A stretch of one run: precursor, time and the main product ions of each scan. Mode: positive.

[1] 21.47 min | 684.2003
#m/z (Th)|INTENSITY
341.017|100
355.069|58
359.028|46
221.084|41
429.088|36
149.045|20
225.043|18
281.051|17
400.984|15
147.065|12
207.032|12
285.009|11
266.998|11
239.095|9
299.061|7
475.002|7
223.063|7
295.103|3
418.995|3
415.035|3
489.054|2

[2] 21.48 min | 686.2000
#m/z (Th)|INTENSITY
341.017|100
343.015|96
221.084|60
357.067|53
342.018|49
355.069|48
361.025|43
431.085|40
359.028|36
149.045|34
356.070|28
225.043|26
147.065|24
207.031|20
360.028|20
429.088|19
402.982|18
281.050|18
223.079|18
222.084|17
285.009|15
283.047|14
430.088|13
477.000|12
266.998|12
239.095|9
299.061|9
400.984|9
287.007|7
227.039|7
282.051|6
226.044|6
401.983|6
151.041|6
209.028|5
301.056|5

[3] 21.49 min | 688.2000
#m/z (Th)|INTENSITY
343.015|100
357.067|54
361.025|44
345.012|39
221.084|38
344.015|37
223.080|32
341.017|32
342.018|31
359.062|26
431.087|24
149.044|23
433.084|22
355.069|19
362.026|19
356.069|18
432.086|17
283.048|17
358.067|17
222.085|17
225.042|16
360.028|16
363.025|15
147.065|15
402.983|13
227.039|13
207.032|13
287.006|11
151.042|11
404.980|11
281.049|10
301.058|10
226.044|9
209.029|8
268.995|8
430.091|7

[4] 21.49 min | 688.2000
#m/z (Th)|INTENSITY
430.992|100
432.992|91
432.004|59
430.014|24
357.096|21
342.950|19
429.077|16
358.055|13
359.078|12
356.019|11
344.955|9
343.932|9
355.059|7
340.966|5
341.962|5
360.975|4
446.984|4
223.038|3
221.117|3
449.052|3
671.215|3
266.949|2

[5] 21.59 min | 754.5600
#m/z (Th)|INTENSITY
393.226|100
392.247|67
394.214|52
362.217|26
736.493|24
363.223|14
361.213|14
735.465|6
294.268|2

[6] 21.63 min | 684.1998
#m/z (Th)|INTENSITY
341.017|100
355.069|50
359.028|45
221.084|42
429.088|25
149.045|22
225.043|18
281.051|18
400.984|15
147.065|14
285.009|13
207.032|13
266.999|11
299.061|9
239.095|7
475.003|6
223.063|5
324.987|3
418.994|2
415.034|2
295.104|2

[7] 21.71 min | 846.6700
#m/z (Th)|INTENSITY
788.515|100
183.993|17
787.476|14
786.539|2

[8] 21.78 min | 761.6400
#m/z (Th)|INTENSITY
183.995|100
184.993|31
743.546|14
186.022|12

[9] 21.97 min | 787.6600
#m/z (Th)|INTENSITY
183.974|100
184.979|21
769.623|12
186.034|8
768.537|4

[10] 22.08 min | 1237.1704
#m/z (Th)|INTENSITY
1188.933|100
1130.968|44
1101.022|37
1204.957|29
1203.163|29
1115.076|27
1220.847|25
1114.355|12
1129.995|7
831.719|7
1027.000|6
1113.139|4
1012.922|4
1202.016|4
831.009|4
1162.724|4
1189.641|4
1219.606|3
611.414|3
1221.466|3
1205.908|3
832.827|3
1116.281|3
967.194|3
1025.128|2
1026.154|2
846.292|2

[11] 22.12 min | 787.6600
#m/z (Th)|INTENSITY
183.964|100
184.972|24
769.559|10
186.041|6
768.402|2

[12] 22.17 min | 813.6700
#m/z (Th)|INTENSITY
183.954|100
184.979|22
795.642|15
186.021|5
794.564|4

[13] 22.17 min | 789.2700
#m/z (Th)|INTENSITY
184.032|100
237.084|89
238.072|40
185.004|10
311.115|10
371.080|8
207.072|7
372.128|7
312.242|6
355.082|5
356.079|4
445.075|4
460.174|4
446.120|4
459.177|3
385.216|3
608.152|3
186.114|3
429.130|3
386.223|3
223.020|2
208.005|2
770.653|2
534.220|2
430.208|2
533.262|2
504.183|2
267.118|2

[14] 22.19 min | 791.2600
#m/z (Th)|INTENSITY
237.079|100
184.073|66
238.079|51
239.075|39
185.076|14
240.076|10
186.077|7
311.097|4
650.583|3
221.084|3
312.099|3
124.999|2
163.060|2
313.094|2

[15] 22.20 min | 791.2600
#m/z (Th)|INTENSITY
237.065|100
238.084|66
239.149|49
184.045|30
240.127|16
373.144|10
207.123|9
313.194|8
311.239|7
650.684|7
372.070|6
312.110|6
186.069|6
185.102|6
447.094|6
374.199|6
748.557|5
357.135|5
208.140|5
460.263|4
356.115|4
371.169|4
448.156|4
461.130|4
355.079|4
223.026|4
732.528|4
522.047|3
610.100|3
386.159|3
606.613|3
747.565|3
385.155|3
387.240|3
535.207|3
759.267|3

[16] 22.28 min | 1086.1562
#m/z (Th)|INTENSITY
1053.017|100
1068.978|74
965.053|24
1067.825|4
1051.818|3

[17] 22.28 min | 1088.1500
#m/z (Th)|INTENSITY
1054.887|100
1070.931|55
966.877|20
893.007|3
965.790|2

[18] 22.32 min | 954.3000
#m/z (Th)|INTENSITY
237.079|100
238.080|25
239.075|19
311.097|5
163.060|4
207.068|4
223.064|4
312.098|2

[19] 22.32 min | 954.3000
#m/z (Th)|INTENSITY
905.083|100
904.054|18
237.021|17
683.097|5
238.005|5
239.071|3
609.210|2

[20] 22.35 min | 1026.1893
#m/z (Th)|INTENSITY
728.922|100
149.045|54
221.084|46
594.937|44
147.065|33
534.969|30
654.903|30
400.984|30
460.951|29
742.974|23
281.051|22
668.954|17
608.986|16
341.017|16
475.002|12
225.042|11
207.032|10
239.094|10
326.965|8
344.975|8
299.060|7
816.994|7
355.071|7
418.995|6
359.028|5
415.034|4
285.010|4
849.855|4
683.014|4
726.932|4
167.056|3
266.998|3
592.953|2
608.549|2

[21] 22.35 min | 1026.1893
#m/z (Th)|INTENSITY
993.015|100
904.970|33
1008.953|15
830.986|3
816.943|3
991.764|2

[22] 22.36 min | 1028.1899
#m/z (Th)|INTENSITY
994.949|100
906.964|25
1010.993|12
906.076|4
1010.262|3
833.064|2
818.962|2
993.651|2

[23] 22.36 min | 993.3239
#m/z (Th)|INTENSITY
904.936|100
831.071|23
817.020|14
608.914|4
221.084|4
743.022|3
683.056|3
771.063|2
489.044|2

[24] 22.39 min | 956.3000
#m/z (Th)|INTENSITY
237.079|100
239.075|51
238.080|46
240.076|8
163.060|5
207.068|4
311.097|4
223.063|3
241.071|3
313.095|3
209.065|2
312.100|2

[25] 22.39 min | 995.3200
#m/z (Th)|INTENSITY
906.923|100
832.880|20
905.964|19
818.979|11
904.981|9
831.937|7
907.562|5
830.924|5
773.144|4
756.966|4
221.088|3
744.961|3
354.934|3
357.146|3
974.697|2
535.089|2
546.884|2
965.267|2
549.925|2

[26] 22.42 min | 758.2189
#m/z (Th)|INTENSITY
281.051|100
341.017|74
415.036|50
221.084|47
299.061|44
149.045|43
355.069|41
359.028|32
147.065|25
225.043|19
429.088|17
326.965|13
207.032|13
344.976|10
239.095|10
266.999|8
285.009|7
184.073|7
475.003|6
400.984|5
503.107|4
223.064|3
167.055|3
295.103|3
282.051|3
342.018|2
324.986|2
416.038|2
460.950|2

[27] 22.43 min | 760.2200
#m/z (Th)|INTENSITY
281.051|100
149.045|64
341.017|60
221.084|57
283.048|49
343.015|48
299.061|44
417.034|42
282.051|38
147.065|36
355.069|34
342.018|32
184.073|30
415.036|30
357.067|27
359.028|26
416.037|22
225.043|22
361.026|22
301.059|21
300.062|19
207.032|17
356.070|17
223.080|15
360.028|14
222.085|13
431.086|13
239.095|11
326.964|11
429.088|10
151.041|9
328.963|9
266.999|8
285.009|8
344.975|8
150.044|7

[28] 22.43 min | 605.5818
#m/z (Th)|INTENSITY
588.486|100
299.238|84
570.537|84
346.322|73
569.699|6
300.278|5
345.408|4

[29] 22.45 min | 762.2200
#m/z (Th)|INTENSITY
283.043|100
507.079|92
505.080|83
281.058|76
431.062|58
506.080|56
282.053|55
284.070|34
433.071|34
432.036|27
638.581|24
504.140|23
343.020|22
430.175|22
285.060|19
357.083|17
429.077|16
301.071|14
184.057|13
345.030|12
341.074|11
342.113|11
503.107|10
344.064|10
299.131|9
355.045|9
417.082|8
358.129|8
745.089|7
267.047|7
300.073|6
221.102|6
359.044|6
418.946|5
416.306|5
356.177|5

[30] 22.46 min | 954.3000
#m/z (Th)|INTENSITY
237.079|100
238.079|25
239.075|18
311.097|5
163.060|5
207.068|4
223.064|3
313.096|2

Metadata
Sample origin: Homo sapiens
MS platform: LTQ Velos ETD
Sample: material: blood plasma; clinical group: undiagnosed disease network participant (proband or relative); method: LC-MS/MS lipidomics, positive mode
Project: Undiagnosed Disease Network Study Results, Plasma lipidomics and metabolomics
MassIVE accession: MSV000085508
